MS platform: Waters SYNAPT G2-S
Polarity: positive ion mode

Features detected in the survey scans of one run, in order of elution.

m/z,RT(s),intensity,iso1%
384.151,492,1.5e3,-
211.144,492,6.7e2,-
360.129,492,6.4e2,-
378.115,492,5.5e2,-
317.170,493,1.9e3,-
305.303,493,1.9e3,-
342.118,493,1.6e3,-
271.060,493,1.6e3,29
310.175,493,1.2e3,-
347.155,493,9.1e2,33
315.083,493,6.9e2,-
653.132,493,5.7e2,-
340.009,493,4.8e2,-
376.198,493,4.8e2,-
143.081,493,4.7e2,-
126.055,494,2.5e3,-
196.060,494,2.5e3,-
266.033,494,2.3e3,-
302.054,494,1.8e3,13
299.109,494,8.6e2,-
439.139,494,6.2e2,30
280.138,494,5.2e2,-
410.166,495,2.2e3,-
447.091,495,2.0e3,23
357.137,495,1.2e3,14
333.166,495,1.1e3,23
258.098,495,1.0e3,-
223.119,495,1.0e3,-
352.182,495,9.0e2,-
623.122,495,8.7e2,-
195.076,495,7.1e2,-
376.194,495,6.8e2,-
111.055,495,6.0e2,-
401.120,495,5.9e2,-
262.149,495,5.4e2,-
786.361,496,6.9e2,-
515.536,496,6.7e2,-
197.080,496,6.5e2,-
343.124,496,5.1e2,-
724.336,496,4.9e2,-
